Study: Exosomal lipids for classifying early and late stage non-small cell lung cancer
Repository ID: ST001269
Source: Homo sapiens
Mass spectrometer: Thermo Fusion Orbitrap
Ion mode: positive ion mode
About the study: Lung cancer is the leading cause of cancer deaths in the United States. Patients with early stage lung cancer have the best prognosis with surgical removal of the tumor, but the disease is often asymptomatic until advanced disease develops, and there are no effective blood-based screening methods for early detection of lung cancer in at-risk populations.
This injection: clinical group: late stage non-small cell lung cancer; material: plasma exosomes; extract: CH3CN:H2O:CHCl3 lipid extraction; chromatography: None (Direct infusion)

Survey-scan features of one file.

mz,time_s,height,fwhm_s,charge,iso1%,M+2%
282.191,383,5.3e4,259,-,-,-
674.672,383,5.1e4,366,-,-,-
445.288,383,5.0e4,43,-,-,-
467.301,383,4.9e4,145,-,-,-
902.729,383,4.7e4,345,-,-,-
787.669,383,4.6e4,275,-,-,-
687.548,383,3.7e4,43,-,-,-
328.357,389,5.4e4,280,-,-,-
340.357,389,5.3e4,409,-,-,-
686.200,389,3.6e4,65,-,-,-
698.255,394,4.1e4,70,-,-,-
566.889,399,6.4e5,393,1,11,-
498.901,399,5.1e5,399,-,-,-
671.574,399,3.0e5,415,-,-,-
294.939,399,1.3e5,86,-,-,-
167.070,399,1.2e5,156,-,-,-
270.978,399,1.2e5,75,-,-,-
474.940,399,1.0e5,75,-,-,-
236.113,399,7.5e4,399,-,-,-
640.833,399,5.4e4,361,-,-,-
835.757,399,4.8e4,356,-,-,-
313.971,399,4.6e4,356,-,-,-
537.169,399,4.4e4,189,-,-,-
879.820,405,2.6e5,92,-,-,-
882.760,405,2.2e5,409,-,-,-
904.745,405,9.0e4,410,-,-,-
851.710,405,8.6e4,404,-,-,-
512.504,405,5.6e4,399,-,-,-
228.196,405,4.7e4,377,-,-,-
907.772,410,1.9e5,194,1,60,-
810.601,410,1.7e5,409,-,-,-
806.570,410,1.7e5,415,1,46,-
906.760,410,1.4e5,415,-,-,-
926.817,410,6.9e4,410,-,-,-
864.802,410,5.9e4,162,-,-,-
759.588,410,5.2e4,382,-,-,-
880.745,415,2.3e5,409,-,-,-
469.329,415,9.2e4,409,-,-,-
673.589,415,7.4e4,404,-,-,-
422.882,415,4.7e4,59,-,-,-
903.741,421,1.3e5,409,-,-,-
900.814,421,3.9e4,124,-,-,-
445.120,426,3.6e5,409,1,12,21
852.802,426,2.0e5,409,-,-,-
300.326,426,1.7e5,296,-,-,-
852.793,426,1.3e5,409,-,-,-
271.274,426,1.2e5,129,-,-,-
752.607,426,1.1e5,409,-,-,-
372.101,426,9.4e4,410,-,-,-
430.244,426,8.7e4,415,-,-,-
217.180,426,8.3e4,404,-,-,-
299.314,426,6.7e4,124,-,-,-
538.162,426,6.7e4,405,-,-,-
907.852,426,5.7e4,329,-,-,-
400.379,426,5.5e4,48,-,-,-
739.650,426,4.1e4,129,-,-,-
753.613,432,1.5e6,415,1,46,-
186.222,432,1.4e5,215,-,-,-
775.595,432,1.2e5,409,-,-,-
446.120,432,1.1e5,404,-,-,-
923.789,432,7.2e4,409,-,-,-
217.106,432,6.6e4,81,-,-,-
884.776,432,6.4e4,404,-,-,-
788.537,432,5.8e4,81,-,-,-
228.232,432,5.2e4,264,-,-,-
641.149,432,4.2e4,48,-,-,-
685.436,437,9.4e5,409,1,46,-
786.601,437,6.9e5,172,1,44,12
226.951,437,6.0e5,409,-,-,-
430.914,437,5.5e5,399,-,-,-
634.876,437,5.4e5,350,-,-,-
702.864,437,4.1e5,350,-,-,-
362.926,437,3.2e5,399,-,-,-
878.808,437,2.7e5,409,-,-,-
770.851,437,2.2e5,215,-,-,-
665.461,437,1.9e5,140,-,-,-
824.770,437,1.8e5,108,-,-,-
758.222,437,1.4e5,415,1,48,33
286.310,437,1.3e5,285,-,-,-
464.143,437,1.3e5,296,-,-,-
871.758,437,9.8e4,167,-,-,-
827.710,437,5.7e4,393,-,-,-
834.601,437,5.4e4,399,-,-,-
906.826,437,5.1e4,54,-,-,-
758.569,442,1.4e6,415,1,43,10
851.789,442,5.4e5,409,-,-,-
228.269,442,4.0e5,210,1,17,-
879.741,442,3.9e5,415,-,-,-
736.543,442,3.3e5,113,-,-,-
529.399,442,3.1e5,409,1,31,-
846.755,442,3.0e5,409,-,-,-
784.585,442,2.9e5,75,-,-,-
905.836,442,2.2e5,393,-,-,-
853.726,442,1.8e5,409,-,-,-
173.450,442,1.6e5,54,-,-,-
287.277,442,1.4e5,285,-,-,-
361.327,442,1.4e5,415,-,-,-
672.577,442,1.4e5,409,-,-,-
420.885,442,1.4e5,86,-,-,-
897.774,442,1.4e5,409,-,-,-
684.203,442,1.3e5,415,-,-,-
610.184,442,1.2e5,415,-,-,-
668.625,442,1.1e5,409,-,-,-
261.185,442,1.1e5,409,-,-,-
700.484,442,8.0e4,124,-,-,-
874.776,442,7.9e4,124,-,-,-
834.754,442,7.9e4,409,-,-,-
606.370,442,7.6e4,118,-,-,-
649.384,442,7.5e4,151,-,-,-
734.570,442,7.0e4,404,-,-,-
540.330,442,6.6e4,140,-,-,-
459.280,442,6.3e4,124,-,-,-
402.358,442,5.7e4,232,-,-,-
430.389,442,5.5e4,167,-,-,-
369.352,448,3.9e5,409,1,33,-
161.096,448,3.4e5,81,-,-,-
881.757,448,3.3e5,415,-,-,-
272.258,448,1.9e5,108,-,-,-
569.454,448,1.8e5,97,-,-,-
820.739,448,1.4e5,409,-,-,-
878.729,448,1.2e5,409,-,-,-
924.801,448,1.2e5,404,1,59,-
202.180,448,1.1e5,409,-,-,-
203.143,448,1.0e5,70,-,-,-
302.269,448,8.6e4,189,-,-,-
237.185,448,8.1e4,43,-,-,-
256.263,448,7.6e4,97,-,-,-
193.159,448,7.2e4,70,-,-,-
1057.916,448,7.1e4,54,-,-,-
220.182,448,6.4e4,65,-,-,-
610.489,448,6.3e4,65,-,-,-
934.741,448,6.3e4,124,-,-,-
638.608,448,5.7e4,135,-,-,-
794.723,448,5.7e4,404,-,-,-
279.232,448,5.5e4,48,-,-,-
294.240,448,5.5e4,54,-,-,-
283.263,448,4.8e4,48,-,-,-
583.470,453,3.9e5,75,1,42,-
258.279,453,3.6e5,291,-,-,-
217.084,453,2.1e5,135,-,-,-
680.633,453,1.8e5,409,1,53,-
564.447,453,1.5e5,70,-,-,-
1194.818,453,1.5e5,404,1,94,-
294.206,453,1.4e5,151,-,-,-
200.237,453,1.4e5,97,-,-,-
300.290,453,1.3e5,97,-,-,-
580.494,453,8.7e4,70,-,-,-
862.786,453,8.6e4,108,-,-,-
227.164,453,8.0e4,409,-,-,-
597.449,453,7.7e4,86,-,-,-
626.484,453,7.5e4,86,-,-,-
656.458,453,7.5e4,102,-,-,-
744.510,453,7.1e4,124,-,-,-
612.432,453,6.8e4,118,-,-,-
180.138,453,6.8e4,108,-,-,-
670.510,453,6.6e4,97,-,-,-
654.515,453,6.6e4,22,-,-,-
181.122,453,6.6e4,92,-,-,-
750.559,453,6.4e4,97,-,-,-
415.212,453,6.2e4,415,-,-,-
566.463,453,6.1e4,65,-,-,-
340.285,453,6.1e4,27,-,-,-
284.331,453,5.8e4,404,-,-,-
442.301,453,5.6e4,43,-,-,-
534.312,453,5.5e4,38,-,-,-
563.467,453,5.4e4,59,-,-,-
310.238,453,5.4e4,421,-,-,-
309.279,453,4.8e4,92,-,-,-
680.480,459,4.9e6,366,1,43,9
219.174,459,3.9e6,70,1,15,-
244.263,459,3.6e6,135,1,15,-
193.122,459,3.2e6,48,1,11,17
195.102,459,3.0e6,113,1,12,-
288.290,459,2.8e6,388,1,17,-
432.280,459,2.1e6,75,1,21,-
388.254,459,2.1e6,75,1,17,-
338.342,459,2.1e6,409,1,22,3
221.154,459,1.9e6,38,1,15,-
663.454,459,1.9e6,366,1,43,-
874.786,459,1.8e6,409,1,64,13
476.307,459,1.8e6,75,1,19,-
876.801,459,1.8e6,409,1,64,-
344.228,459,1.8e6,102,1,13,-
529.462,459,1.5e6,65,1,37,6
235.169,459,1.5e6,86,1,14,-
520.333,459,1.2e6,75,1,21,-
272.295,459,1.2e6,140,1,16,-
666.618,459,1.1e6,409,1,49,-
270.279,459,1.1e6,307,1,15,-
315.253,459,1.0e6,415,1,18,-
300.202,459,9.4e5,59,1,13,13
902.817,459,9.3e5,409,1,60,17
850.786,459,9.1e5,409,-,-,-
900.802,459,9.0e5,409,1,63,14
209.117,459,8.8e5,48,1,10,-
286.274,459,8.0e5,285,-,-,-
675.678,459,8.0e5,409,1,47,12
848.770,459,8.0e5,356,1,61,11
316.321,459,7.6e5,366,1,19,-
564.359,459,7.4e5,102,1,23,-
872.770,459,7.0e5,409,1,70,-
179.107,459,6.9e5,59,1,9,-
332.279,459,6.6e5,409,1,16,-
898.786,459,6.1e5,409,1,59,-
316.212,459,6.0e5,409,1,17,-
249.185,459,5.8e5,38,1,15,-
327.201,459,5.8e5,102,1,16,-
239.149,459,5.3e5,140,-,-,-
255.159,459,5.1e5,48,-,-,-
560.328,459,5.0e5,75,1,24,-
516.302,459,4.7e5,75,1,27,-
578.514,459,4.6e5,59,1,38,-
304.285,459,4.5e5,108,1,22,-
256.175,459,4.3e5,145,-,-,-
371.228,459,4.1e5,70,-,-,-
604.354,459,4.0e5,75,1,31,-
331.224,459,4.0e5,38,1,25,-
225.112,459,3.7e5,48,-,-,-
283.190,459,3.6e5,48,-,-,-
472.275,459,3.6e5,92,1,26,-
239.128,459,3.5e5,43,-,-,-
279.159,459,3.4e5,409,1,16,-
608.385,459,3.3e5,102,1,34,-
277.216,459,3.1e5,38,-,-,-
283.175,459,2.9e5,108,-,-,-
648.380,459,2.9e5,70,-,-,-
473.399,459,2.8e5,54,-,-,-
548.504,459,2.8e5,75,1,36,-
822.755,459,2.7e5,409,1,48,-
223.133,459,2.7e5,59,-,-,-
668.634,459,2.7e5,409,1,53,-
241.143,459,2.7e5,54,-,-,-
217.159,459,2.6e5,38,-,-,-
298.310,459,2.6e5,302,-,-,-
314.305,459,2.5e5,291,-,-,-
271.154,459,2.5e5,38,-,-,-
207.174,459,2.5e5,65,-,-,-
896.770,459,2.5e5,409,-,-,-
299.185,459,2.4e5,38,-,-,-
270.315,459,2.4e5,329,-,-,-
237.148,459,2.4e5,54,-,-,-
303.193,459,2.4e5,48,-,-,-
277.180,459,2.4e5,70,-,-,-
829.799,459,2.3e5,409,1,50,-
428.249,459,2.3e5,54,-,-,-
269.175,459,2.2e5,65,-,-,-
333.204,459,2.2e5,32,-,-,-
251.164,459,2.2e5,48,-,-,-
564.499,459,2.1e5,65,1,38,-
906.710,459,2.0e5,102,-,-,-
606.546,459,1.9e5,48,-,-,-
694.496,459,1.9e5,75,1,48,-
907.772,459,1.9e5,32,-,-,-
267.159,459,1.9e5,38,-,-,-
191.107,459,1.9e5,38,-,-,-
269.138,459,1.9e5,43,-,-,-
299.162,459,1.8e5,129,-,-,-
447.347,459,1.8e5,296,-,-,-
332.316,459,1.7e5,145,-,-,-
253.180,459,1.7e5,54,-,-,-
268.263,459,1.7e5,285,-,-,-
847.758,459,1.6e5,409,-,-,-
415.254,459,1.6e5,97,-,-,-
703.575,459,1.5e5,409,-,-,-
291.195,459,1.5e5,32,-,-,-
253.143,459,1.5e5,48,-,-,-
652.412,459,1.5e5,70,-,-,-
474.291,459,1.5e5,75,-,-,-
652.499,459,1.5e5,75,-,-,-
870.755,459,1.5e5,409,-,-,-
608.473,459,1.4e5,70,1,40,-
642.618,459,1.4e5,409,-,-,-
227.128,459,1.4e5,65,-,-,-
737.546,459,1.4e5,108,-,-,-
215.125,459,1.4e5,409,-,-,-
692.406,459,1.4e5,102,-,-,-
285.170,459,1.3e5,32,-,-,-
295.190,459,1.3e5,38,-,-,-
225.148,459,1.3e5,75,-,-,-
386.238,459,1.3e5,113,-,-,-
384.223,459,1.2e5,48,-,-,-
233.154,459,1.2e5,38,-,-,-
562.343,459,1.2e5,65,-,-,-
275.162,459,1.2e5,54,-,-,-
690.618,459,1.2e5,409,-,-,-
259.190,459,1.2e5,409,-,-,-
922.786,459,1.2e5,409,-,-,-
211.096,459,1.2e5,38,-,-,-
297.206,459,1.2e5,43,-,-,-
257.138,459,1.2e5,48,-,-,-
239.091,459,1.1e5,70,-,-,-
505.425,459,1.1e5,54,-,-,-
313.201,459,1.1e5,32,-,-,-
197.117,459,1.1e5,38,-,-,-
281.211,459,1.1e5,32,-,-,-
297.170,459,1.1e5,38,-,-,-
223.096,459,1.1e5,48,-,-,-
328.248,459,1.1e5,43,-,-,-
255.123,459,1.1e5,38,-,-,-
317.209,459,1.1e5,27,-,-,-
518.317,459,1.1e5,113,-,-,-
311.222,459,1.1e5,48,-,-,-
256.300,459,1.1e5,302,-,-,-
327.217,459,1.1e5,43,-,-,-
207.138,459,1.0e5,54,-,-,-
241.107,459,1.0e5,75,-,-,-
533.457,459,1.0e5,32,-,-,-
211.133,459,9.9e4,75,-,-,-
177.091,459,9.8e4,48,-,-,-
853.805,459,9.5e4,345,-,-,-
289.177,459,9.3e4,27,-,-,-
203.107,459,9.3e4,102,-,-,-
336.326,459,9.1e4,81,-,-,-
359.256,459,9.0e4,54,-,-,-
355.368,459,8.9e4,393,-,-,-
611.501,459,8.8e4,65,-,-,-
844.739,459,8.5e4,409,-,-,-
207.102,459,8.5e4,48,-,-,-
258.170,459,8.5e4,70,-,-,-
247.169,459,8.5e4,27,-,-,-
582.458,459,8.5e4,102,-,-,-
696.526,459,8.4e4,92,-,-,-
295.227,459,8.3e4,32,-,-,-
249.110,459,8.2e4,59,-,-,-
796.739,459,8.1e4,409,-,-,-
342.264,459,8.1e4,22,-,-,-
205.159,459,7.9e4,113,-,-,-
764.574,459,7.5e4,75,-,-,-
592.494,459,7.2e4,59,-,-,-
736.433,459,7.1e4,97,-,-,-
622.365,459,6.9e4,38,-,-,-
236.177,459,6.9e4,22,-,-,-
462.291,459,6.8e4,54,-,-,-
411.222,459,6.6e4,81,-,-,-
503.409,459,6.5e4,27,-,-,-
354.300,459,6.5e4,38,-,-,-
312.253,459,6.4e4,65,-,-,-
348.238,459,6.4e4,27,-,-,-
367.196,459,6.4e4,27,-,-,-
584.357,459,6.3e4,135,-,-,-
553.459,459,6.3e4,124,-,-,-
496.304,459,6.2e4,118,-,-,-
283.154,459,6.0e4,43,-,-,-
410.472,459,6.0e4,377,-,-,-
382.332,459,5.9e4,27,-,-,-
259.167,459,5.8e4,97,-,-,-
199.133,459,5.7e4,43,-,-,-
299.306,459,5.7e4,118,-,-,-
282.279,459,4.8e4,205,-,-,-
202.078,464,4.6e6,427,1,17,-
203.086,464,1.5e6,415,1,16,-
692.480,464,2.9e5,32,1,33,-
267.195,464,1.8e5,43,-,-,-
281.175,464,1.8e5,43,-,-,-
265.180,464,1.6e5,38,-,-,-
430.265,464,1.4e5,97,-,-,-
325.201,464,1.1e5,38,-,-,-
309.206,464,1.1e5,43,-,-,-
279.195,464,9.4e4,27,-,-,-
223.169,464,8.4e4,81,-,-,-
202.078,481,5.3e5,23,1,0,-
205.097,481,1.3e3,47,-,-,-
216.081,481,6.7e2,41,-,-,-
218.073,481,5.9e2,41,-,-,-
200.062,486,1.6e3,41,-,-,-
189.070,492,3.8e3,47,-,-,-
192.093,492,9.5e2,47,-,-,-
214.065,492,8.1e2,47,-,-,-
201.646,492,3.6e2,41,-,-,-
203.085,498,1.5e5,23,-,-,-
201.070,498,1.7e3,41,1,17,-
215.073,498,1.6e3,47,1,25,-
219.080,498,6.9e2,41,-,-,-
205.088,498,5.1e2,35,-,-,-
202.078,504,5.3e5,23,-,-,-
201.077,504,3.3e2,41,-,-,-
190.073,510,6.1e2,41,-,-,-
201.065,510,3.4e2,41,-,-,-
202.081,516,8.5e2,41,-,-,-
190.065,516,8.5e2,47,-,-,-
353.136,528,3.3e6,22,1,20,-
665.272,528,1.5e6,17,1,42,-
660.317,528,1.1e6,17,-,-,-
402.228,528,9.6e5,17,1,25,-
683.283,528,8.6e5,22,1,38,-
348.181,528,5.5e5,17,1,16,-
384.217,528,5.0e5,17,-,-,-
214.253,528,4.9e5,17,-,-,-
458.348,528,4.2e5,22,1,24,-
182.190,528,3.9e5,22,-,-,-
714.364,528,3.5e5,17,-,-,-
679.331,528,3.5e5,17,-,-,-
427.378,528,2.7e5,22,-,-,-
444.405,528,2.5e5,22,-,-,-
550.468,528,2.3e5,17,-,-,-
732.374,528,2.3e5,22,-,-,-
906.260,528,2.0e5,17,1,47,-
449.360,528,2.0e5,22,-,-,-
980.278,528,1.9e5,22,1,60,-
1054.297,528,1.8e5,17,1,54,44
